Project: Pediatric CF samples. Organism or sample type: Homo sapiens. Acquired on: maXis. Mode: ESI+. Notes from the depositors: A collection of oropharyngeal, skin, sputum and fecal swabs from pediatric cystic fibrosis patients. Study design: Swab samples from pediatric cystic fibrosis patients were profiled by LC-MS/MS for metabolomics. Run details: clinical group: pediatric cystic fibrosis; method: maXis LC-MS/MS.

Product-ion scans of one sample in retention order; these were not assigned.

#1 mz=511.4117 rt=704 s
91.055 7
227.139 100
228.144 6
253.264 5
257.264 6
261.110 5
266.297 6
283.269 8
294.218 6
299.200 7
308.258 5
447.185 5
508.482 5
511.407 39

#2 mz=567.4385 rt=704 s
99.043 4
119.085 3
135.119 4
147.113 5
185.137 4
251.212 3
265.247 4
282.273 10
283.168 100
284.167 22
285.180 5
311.195 8
565.620 4
567.432 20

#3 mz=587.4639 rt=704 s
193.138 3
261.150 5
275.161 49
276.164 8
283.262 100
284.265 20
285.192 3
301.184 9
303.192 24
304.195 6
434.351 3
584.463 3
585.449 7
587.466 29

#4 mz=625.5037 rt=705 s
165.087 9
167.105 10
179.105 6
183.100 6
196.103 7
228.205 8
315.155 7
317.173 14
327.189 6
343.222 9
471.373 7
623.475 12
623.522 7
625.498 100

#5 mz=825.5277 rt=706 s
149.134 9
227.142 13
228.144 10
255.232 24
283.260 10
337.104 66
338.105 30
339.119 8
411.361 15
511.409 100
512.409 20
823.542 12
823.634 9
823.686 10

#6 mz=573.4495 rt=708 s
227.199 100
227.234 5
228.204 8
228.234 6
233.113 34
234.122 9
261.144 21
263.160 5
283.262 5
291.194 26
292.197 7
337.103 28
338.104 5
573.444 22

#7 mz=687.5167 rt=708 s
201.156 8
275.209 10
283.261 12
303.187 9
338.715 8
370.327 8
401.234 66
402.231 19
403.241 100
404.246 24
650.623 9
684.546 26
685.510 49
687.511 40

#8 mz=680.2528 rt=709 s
283.263 10
284.268 3
337.103 29
338.110 5
365.134 100
366.138 18
367.142 2
677.482 2
677.526 2

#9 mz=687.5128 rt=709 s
147.115 10
149.056 10
170.216 9
241.153 9
283.271 10
388.248 10
389.260 12
401.229 65
402.232 12
403.244 100
404.245 24
444.352 14
685.502 55
687.519 76

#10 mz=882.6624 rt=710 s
117.089 23
233.105 15
244.161 13
311.301 11
365.139 15
438.285 11
443.372 11
567.477 15
748.646 15
878.606 12
879.612 11
880.665 18
880.950 14
882.669 100

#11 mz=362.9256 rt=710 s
105.035 56
106.037 7
158.967 7
163.073 100
164.078 33
225.068 8
226.952 6
243.099 8
269.303 5

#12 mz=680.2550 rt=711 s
133.101 2
227.200 3
283.263 18
284.266 6
337.104 39
338.106 8
345.242 3
365.134 100
366.137 20
367.139 4

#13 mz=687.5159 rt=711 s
191.010 11
283.265 21
399.215 10
401.232 51
402.229 18
403.246 95
404.252 21
427.272 11
485.370 16
683.538 14
684.527 23
685.500 28
685.568 15
687.518 100

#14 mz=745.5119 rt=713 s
117.090 31
175.133 41
186.126 25
233.174 42
309.277 62
389.246 24
438.284 35
447.296 45
505.332 52
621.418 30
679.454 28
737.505 28
743.587 29
745.515 100

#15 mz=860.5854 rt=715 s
133.085 7
177.162 6
191.130 6
247.830 6
291.204 7
505.328 6
621.423 11
792.592 100
793.595 49
794.604 13
853.583 8
856.645 7
857.641 6
858.675 6

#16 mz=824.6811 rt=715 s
89.060 13
133.089 8
137.089 7
183.137 6
191.193 7
255.229 100
256.231 8
365.143 6
411.360 6
431.186 6
601.476 6
653.511 6
821.661 8
824.677 31

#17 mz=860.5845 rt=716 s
117.090 11
233.177 6
389.249 6
409.757 7
563.368 6
621.421 6
662.627 6
792.598 100
793.603 48
794.609 11
853.571 6
857.617 8
857.680 7
858.652 15

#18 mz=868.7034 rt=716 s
117.085 14
226.953 17
255.232 100
315.257 9
315.280 10
323.110 23
362.156 18
379.175 10
461.240 9
652.485 11
865.594 12
865.711 10
866.664 39
868.699 62

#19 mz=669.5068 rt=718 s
175.133 11
205.195 11
365.132 34
385.234 100
386.232 24
389.254 12
648.085 16
666.552 11
666.781 16
667.114 21
667.449 26
667.534 14
667.787 18
669.509 44

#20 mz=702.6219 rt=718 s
163.080 9
175.131 6
189.129 6
271.263 6
309.278 100
309.329 7
310.281 46
365.139 35
401.229 11
402.234 8
414.264 10
699.519 11
699.557 10
700.554 18

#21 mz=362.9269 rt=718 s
90.977 8
105.035 71
105.067 9
105.126 10
106.034 32
148.007 9
158.962 10
163.075 100
164.080 52
243.098 34
301.176 10
324.369 12
347.145 7
361.354 9

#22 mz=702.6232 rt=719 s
85.098 7
121.089 7
127.076 7
217.116 8
309.278 100
310.279 40
320.206 6
365.136 30
401.229 13
418.256 8
699.516 37
699.569 14
700.509 11
700.584 7

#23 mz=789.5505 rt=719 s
125.102 9
184.074 9
263.241 9
297.092 11
445.232 23
445.288 10
446.241 9
491.361 10
531.422 12
785.620 13
786.605 25
787.582 24
787.650 27
789.550 100

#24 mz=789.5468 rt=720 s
175.153 9
199.149 9
211.136 13
233.079 9
297.077 11
297.100 10
491.368 8
531.428 8
785.556 8
785.601 24
786.618 29
787.592 16
787.655 16
789.550 100

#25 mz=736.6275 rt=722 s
157.120 10
175.131 14
179.106 10
226.947 15
255.232 100
256.238 24
283.263 42
297.278 13
409.276 13
411.361 18
453.297 12
525.363 11
734.557 10
734.622 17

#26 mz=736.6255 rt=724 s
147.118 14
255.231 100
256.232 32
283.263 45
284.275 11
297.281 29
309.279 10
349.261 10
421.226 11
453.300 41
454.294 10
454.319 10
665.614 10
734.568 20

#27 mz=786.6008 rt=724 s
207.100 15
256.240 12
279.084 29
297.092 22
298.102 16
353.160 25
445.233 18
473.359 11
531.407 12
595.420 10
783.618 30
784.520 10
784.594 33
786.606 100

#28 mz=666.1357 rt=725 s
115.075 5
117.090 16
157.122 6
175.132 10
233.174 8
365.136 6
380.245 5
389.251 5
447.288 8
505.329 8
563.380 10
621.411 8
663.550 100
664.555 60

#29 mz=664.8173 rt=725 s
117.090 94
157.124 47
175.134 92
186.122 66
233.172 73
291.219 65
365.132 60
389.252 48
409.266 50
438.280 51
447.290 56
505.330 100
563.376 68
621.412 74

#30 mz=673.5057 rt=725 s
99.079 8
175.136 17
283.262 100
284.264 14
307.270 9
309.283 18
335.189 9
345.238 14
365.138 9
387.243 26
485.399 8
671.463 17
671.513 26
673.503 52

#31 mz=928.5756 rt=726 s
107.087 9
223.058 12
311.291 10
317.171 9
357.076 12
435.263 10
614.491 11
792.597 100
793.595 55
794.604 13
925.707 20
925.757 13
926.609 10
926.650 13

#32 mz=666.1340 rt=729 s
117.089 9
157.122 6
175.134 14
233.174 15
313.197 6
331.223 6
389.251 12
447.288 17
448.297 6
505.330 12
563.372 9
621.422 11
663.552 100
664.554 54

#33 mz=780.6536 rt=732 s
157.101 5
187.049 4
226.952 5
233.165 4
255.230 100
256.235 12
257.237 5
267.161 4
283.262 16
387.210 4
495.335 4
595.425 4
777.604 6
780.647 21

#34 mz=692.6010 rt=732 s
135.120 10
197.121 9
244.165 9
255.231 100
256.232 24
283.261 48
284.267 10
365.144 14
412.269 12
439.323 11
668.114 12
689.525 16
690.509 11
692.592 15

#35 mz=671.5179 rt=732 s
263.127 16
281.140 23
282.142 18
387.250 100
388.255 27
602.511 42
603.505 16
667.786 57
668.125 72
668.457 67
668.796 55
669.124 16
669.501 18
671.522 74

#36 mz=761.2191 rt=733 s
117.092 71
157.123 39
166.127 30
175.132 100
233.175 66
273.183 23
389.250 44
447.285 42
505.334 35
563.374 27
679.460 29
737.500 25
738.485 27
759.567 32

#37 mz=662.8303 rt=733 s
115.074 24
117.089 66
157.120 32
175.132 92
233.174 100
309.277 49
310.281 49
389.249 49
438.284 35
447.292 46
467.300 24
505.331 72
563.374 34
621.418 54

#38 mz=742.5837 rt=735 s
117.092 100
175.129 57
226.950 64
337.092 66
438.289 72
496.330 58
621.425 48
680.463 43
737.504 86
738.767 43
739.505 64
739.600 86
740.542 50
740.617 74

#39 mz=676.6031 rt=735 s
226.951 3
283.260 10
337.102 45
338.104 5
365.134 100
366.139 14
387.239 2
673.502 2

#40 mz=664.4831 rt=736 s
115.075 49
117.092 63
157.120 44
175.133 94
186.125 49
215.144 52
233.173 97
389.250 54
438.287 42
447.293 94
467.313 36
505.334 100
563.375 59
621.419 74

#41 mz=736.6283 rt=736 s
107.089 3
117.092 6
226.954 4
255.230 100
256.232 16
257.239 5
283.265 11
297.275 7
380.331 3
411.365 4
455.320 3
581.424 3
734.645 3
736.622 4

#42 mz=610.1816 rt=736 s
167.056 30
221.066 15
225.039 15
239.094 30
255.230 15
283.260 70
299.063 38
309.277 84
327.232 15
337.099 19
355.070 100
356.069 17
418.994 23
607.511 22

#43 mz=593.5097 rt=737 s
122.099 1
145.099 2
147.120 1
151.107 1
277.108 1
283.269 2
284.264 4
285.267 2
310.311 1
337.103 1
365.142 1
452.791 1
591.503 4
593.509 100

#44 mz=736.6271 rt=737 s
125.133 3
177.118 3
255.231 100
256.234 17
271.264 4
283.264 11
297.283 9
309.281 6
453.297 6
602.510 8
733.536 3
733.590 7
734.652 3
736.632 7

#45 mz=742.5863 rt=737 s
117.089 17
255.230 18
277.213 16
307.261 21
411.362 20
438.286 16
447.290 18
554.372 20
563.375 17
737.501 19
739.591 54
740.567 23
740.603 26
742.591 100

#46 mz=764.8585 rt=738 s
117.089 78
175.132 54
186.123 55
233.175 47
380.245 59
438.282 55
445.288 49
447.291 72
467.304 100
496.335 78
505.327 58
563.375 73
679.456 64
764.857 93

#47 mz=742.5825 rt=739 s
175.136 32
207.137 16
226.946 18
233.027 28
397.381 20
447.297 26
505.321 21
621.413 27
670.463 20
739.605 55
739.672 18
740.537 22
740.582 25
742.586 100

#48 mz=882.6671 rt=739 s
266.140 8
283.263 10
285.189 9
311.291 27
496.830 13
509.360 10
748.632 11
765.627 9
861.606 9
878.754 9
879.637 13
879.720 11
880.649 34
882.671 100

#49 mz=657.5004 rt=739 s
117.089 10
233.176 6
309.277 100
310.279 26
337.100 8
343.220 9
447.299 8
459.371 8
505.333 8
563.372 6
641.594 6
654.528 21
655.540 18
657.507 18

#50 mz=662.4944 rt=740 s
117.090 60
157.121 41
175.133 100
186.125 35
215.148 33
233.175 85
273.189 34
309.276 64
389.253 74
447.288 97
505.334 66
506.335 51
563.378 83
621.421 48

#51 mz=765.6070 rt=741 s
281.248 49
380.750 70
389.253 61
409.263 67
447.284 70
467.309 96
496.325 57
554.369 53
554.864 58
621.420 77
679.451 61
737.501 53
763.586 85
765.602 100

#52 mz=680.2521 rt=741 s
283.264 2
337.103 39
338.111 6
365.134 100
366.136 19
367.142 4
677.557 2

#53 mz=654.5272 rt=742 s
309.279 10
337.103 100
338.107 37
339.109 6
343.222 5
369.242 10
371.256 4
505.336 2
651.546 4
652.563 4

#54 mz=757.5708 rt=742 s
117.091 100
157.122 30
175.133 79
233.174 51
389.249 46
447.296 28
505.335 40
563.373 29
621.432 26
679.460 46
680.467 23
737.509 23
755.556 31
757.560 44

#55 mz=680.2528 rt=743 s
283.260 2
337.104 44
338.107 9
365.134 100
366.138 16
367.141 4

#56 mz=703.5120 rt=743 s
95.051 7
181.054 7
226.955 7
283.261 8
309.278 25
365.133 100
403.246 7
438.317 7
591.393 10
699.565 8
700.516 10
700.560 10
701.555 21
703.511 100

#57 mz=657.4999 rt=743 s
283.260 35
309.278 100
310.282 33
317.170 12
329.204 12
343.223 26
344.223 12
613.486 14
621.405 14
627.487 18
653.520 17
654.528 53
655.525 61
657.500 62

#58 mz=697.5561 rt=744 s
151.110 3
158.966 3
181.122 3
209.082 5
235.060 5
253.069 18
256.233 5
309.131 4
327.139 3
387.253 4
388.248 3
413.265 4
695.570 19
697.557 100

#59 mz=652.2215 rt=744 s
255.230 7
256.233 3
337.103 100
338.108 23

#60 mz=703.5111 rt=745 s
90.978 7
195.141 8
226.948 13
281.256 7
307.264 10
309.286 21
361.230 11
362.921 9
365.133 100
445.394 7
591.379 18
700.556 10
701.531 25
703.514 100

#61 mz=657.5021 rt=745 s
177.115 10
216.920 9
283.262 13
309.279 100
310.282 17
329.210 9
338.105 9
343.222 15
344.223 7
524.842 7
627.494 14
654.534 28
655.528 37
657.508 25

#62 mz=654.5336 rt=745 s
307.259 2
309.278 6
317.167 3
329.202 2
337.102 100
338.107 44
343.220 4
357.200 2
369.235 4
371.252 5
397.269 4
651.555 6
652.556 3
654.536 17

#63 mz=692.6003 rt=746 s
100.108 2
215.149 3
255.230 100
256.234 14
283.261 10
284.264 6
297.279 4
299.278 3
309.281 4
524.333 3
609.399 2
689.536 4
690.565 3
692.592 3

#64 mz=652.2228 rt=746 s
255.229 6
337.103 100
338.106 22
339.112 2

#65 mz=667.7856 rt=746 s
117.092 50
175.133 44
226.948 31
244.166 26
273.187 22
365.133 26
389.252 39
409.265 44
447.296 32
448.296 34
505.331 37
621.414 34
665.526 24
667.784 100

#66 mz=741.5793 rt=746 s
158.962 25
226.952 15
255.231 18
283.259 46
307.265 25
389.249 18
403.257 27
409.764 16
411.355 32
429.268 16
525.356 25
674.573 16
738.535 18
739.590 100

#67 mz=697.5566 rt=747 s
163.075 4
181.047 7
182.054 4
207.135 8
253.067 14
256.237 4
284.266 7
309.131 8
385.235 6
413.270 4
441.308 5
561.502 4
695.573 37
697.556 100

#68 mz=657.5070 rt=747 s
149.131 11
275.160 10
309.279 100
310.280 20
317.171 58
343.186 13
343.226 32
371.250 31
372.255 9
373.229 12
374.231 10
654.533 75
655.527 46
657.503 43

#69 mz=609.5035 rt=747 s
137.134 8
192.139 8
233.111 9
239.091 8
283.262 23
295.155 13
299.061 9
309.278 9
311.296 8
325.230 9
327.197 8
337.107 21
353.263 15
609.501 100

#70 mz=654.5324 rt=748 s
149.095 5
309.279 9
317.175 6
337.104 100
338.108 55
339.110 15
343.222 4
369.234 5
371.255 6
373.237 4
395.363 3
651.544 9
652.551 5
654.533 18

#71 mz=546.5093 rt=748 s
79.055 8
124.088 6
161.013 7
163.106 6
227.202 9
233.079 7
249.251 5
270.978 5
283.163 5
283.264 100
284.264 38
295.898 5
337.101 24
343.196 6

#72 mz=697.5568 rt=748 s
181.048 13
209.081 9
253.072 26
255.231 14
256.232 11
283.267 7
307.257 9
309.144 4
387.249 6
403.242 6
694.549 6
695.515 9
695.579 35
697.558 100

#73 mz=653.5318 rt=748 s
337.104 100
338.106 21
339.109 3
369.237 2
651.552 3
653.535 23

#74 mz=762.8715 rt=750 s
117.090 81
157.124 56
175.134 64
186.123 47
233.173 100
389.251 42
438.289 41
447.292 75
467.309 47
496.326 41
505.331 46
563.374 56
679.461 55
737.502 63

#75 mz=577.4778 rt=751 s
153.053 7
194.189 8
213.168 7
235.128 23
261.105 22
262.257 7
337.103 16
338.106 11
365.139 20
412.325 8
497.355 11
575.389 9
575.499 45
577.476 100

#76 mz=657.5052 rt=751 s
117.098 9
249.109 7
309.276 100
310.285 31
317.169 30
318.177 11
345.201 21
371.249 25
373.240 14
401.260 15
653.547 9
654.542 51
655.549 31
657.507 36

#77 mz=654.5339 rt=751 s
283.263 4
309.277 8
317.172 12
337.103 100
338.107 57
339.112 7
340.111 4
343.227 4
345.240 3
369.236 3
371.256 5
651.554 7
652.557 4
654.535 23

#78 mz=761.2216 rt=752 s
115.077 42
117.090 64
157.123 40
175.134 100
186.122 41
215.143 49
233.173 84
244.166 55
291.215 48
389.250 42
447.297 61
525.352 44
563.379 55
621.414 47

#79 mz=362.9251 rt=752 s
105.034 100
106.037 13
149.134 6
158.966 25
163.051 7
163.076 85
164.074 38
165.055 6
165.080 6
226.951 8
243.102 12
244.099 11
261.105 8
344.217 6

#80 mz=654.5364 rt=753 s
183.103 3
195.102 3
283.261 4
309.277 5
317.171 6
337.104 100
338.108 34
339.106 5
340.113 4
343.220 4
651.550 4
651.584 5
652.558 8
654.534 24

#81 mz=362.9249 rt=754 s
105.036 53
106.038 12
158.959 12
163.074 100
163.132 8
164.079 10
164.121 7
165.079 10
216.149 7
226.954 6
242.919 7
243.097 29
295.161 8
361.207 5

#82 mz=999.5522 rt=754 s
117.091 3
195.119 2
337.104 100
338.106 18
605.646 2
614.369 2
685.433 11
686.427 5
687.441 3
765.495 2
784.516 2
997.732 4

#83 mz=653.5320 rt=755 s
277.180 2
317.168 2
337.103 100
338.106 27
339.111 7
651.552 8
653.531 53

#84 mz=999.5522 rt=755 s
337.104 100
338.105 20
339.108 3
685.433 11
686.429 6

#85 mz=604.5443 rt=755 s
97.068 4
142.932 5
233.122 7
255.230 100
256.231 28
260.125 5
283.231 5
283.262 13
310.282 5
365.131 12
366.131 9
385.301 5
426.049 5
454.489 7

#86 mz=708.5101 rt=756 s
268.163 8
365.134 100
366.139 25
367.140 7
379.248 7
495.263 35
551.331 48
552.328 30
607.391 49
608.386 26
609.388 11
663.453 42
664.458 30
705.564 10

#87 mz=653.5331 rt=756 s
167.107 2
337.104 100
338.108 24
339.109 4
651.504 3
651.552 4
653.532 44

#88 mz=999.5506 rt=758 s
337.104 100
338.106 20
339.110 3
685.432 13
686.437 5

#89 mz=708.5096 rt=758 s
365.135 100
366.137 13
367.140 6
495.264 35
496.266 10
551.326 54
552.328 13
607.387 65
608.393 27
609.411 9
663.454 53
664.456 29
705.568 7
706.572 5

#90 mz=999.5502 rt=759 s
337.103 100
338.106 19
339.111 3
685.434 10
686.443 5

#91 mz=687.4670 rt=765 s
175.131 9
233.172 6
389.249 7
438.283 7
447.292 14
496.325 9
505.337 9
506.343 5
563.369 6
621.413 5
622.419 7
679.465 11
685.435 100
687.460 31
